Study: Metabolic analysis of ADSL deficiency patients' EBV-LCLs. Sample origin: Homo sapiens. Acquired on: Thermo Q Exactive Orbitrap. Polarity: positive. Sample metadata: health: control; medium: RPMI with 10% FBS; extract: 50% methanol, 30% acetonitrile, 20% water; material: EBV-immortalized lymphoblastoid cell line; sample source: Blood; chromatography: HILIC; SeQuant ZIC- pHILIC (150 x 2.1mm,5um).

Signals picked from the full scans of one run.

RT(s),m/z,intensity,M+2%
88,387.180,7.5e5,-
88,672.409,7.1e5,-
88,676.548,6.6e5,-
88,476.323,5.6e5,-
88,421.317,4.0e5,-
88,729.590,3.6e5,-
88,255.159,3.5e5,-
88,392.228,3.3e5,-
88,316.176,3.2e5,-
88,113.060,2.8e5,-
88,694.923,2.6e5,-
88,78.174,2.4e5,-
88,360.238,2.3e5,-
88,346.222,2.3e5,-
88,286.201,2.3e5,-
88,78.174,1.3e5,-
89,518.318,8.1e5,-
89,540.331,8.1e5,-
89,608.385,7.2e5,-
89,650.398,6.6e5,-
89,334.186,6.5e5,-
89,508.376,4.3e5,-
89,323.185,4.2e5,-
89,376.234,4.0e5,-
89,98.984,4.0e5,-
89,320.207,3.6e5,-
89,267.159,3.2e5,-
89,306.191,3.0e5,-
89,696.437,2.9e5,-
89,380.228,2.6e5,-
89,480.309,2.5e5,-
89,248.170,2.5e5,-
89,438.170,2.1e5,-
89,692.406,1.9e5,-
90,325.249,9.1e5,-
90,207.159,8.5e5,-
90,357.088,7.9e5,-
90,482.325,7.2e5,-
90,466.329,6.4e5,-
90,318.191,6.2e5,-
90,496.304,6.2e5,-
90,109.101,5.8e5,-
90,211.133,5.8e5,-
90,209.154,5.6e5,-
90,274.165,5.3e5,-
90,480.345,5.3e5,-
90,358.222,5.2e5,-
90,153.091,4.8e5,-
90,272.150,4.6e5,-
90,288.181,4.5e5,-
90,192.138,4.4e5,-
90,195.138,4.3e5,-
90,438.298,4.1e5,-
90,123.117,3.9e5,-
90,652.411,3.9e5,-
90,141.091,3.8e5,-
90,436.355,3.7e5,-
90,474.291,3.7e5,-
90,115.075,3.6e5,-
90,97.065,3.6e5,-
90,366.148,3.5e5,-
90,139.112,3.5e5,-
90,239.128,3.4e5,-
90,213.149,3.4e5,-
90,158.154,3.3e5,-
90,648.379,3.2e5,-
90,198.185,3.2e5,-
90,260.149,3.0e5,-
90,137.096,3.0e5,-
90,121.101,2.8e5,-
90,285.170,2.7e5,-
90,125.096,2.6e5,-
90,139.075,2.6e5,-
90,239.164,2.4e5,-
90,300.181,2.3e5,-
90,276.181,2.3e5,-
90,339.264,2.3e5,-
90,244.154,2.2e5,-
90,109.065,2.1e5,-
90,183.138,2.0e5,-
90,151.112,2.0e5,-
90,286.165,2.0e5,-
90,258.170,1.8e5,-
91,434.339,7.3e5,-
91,123.081,7.1e5,-
91,604.353,4.1e5,-
91,214.180,3.6e5,-
91,200.165,3.2e5,-
91,169.122,2.8e5,-
91,224.186,2.7e5,-
91,332.207,2.7e5,-
91,185.117,1.9e5,-
93,336.202,7.0e5,-
93,246.116,5.7e5,-
93,311.233,5.5e5,-
93,262.165,4.9e5,-
93,560.328,4.7e5,-
93,309.126,3.9e5,-
93,181.122,3.8e5,-
93,348.202,3.6e5,-
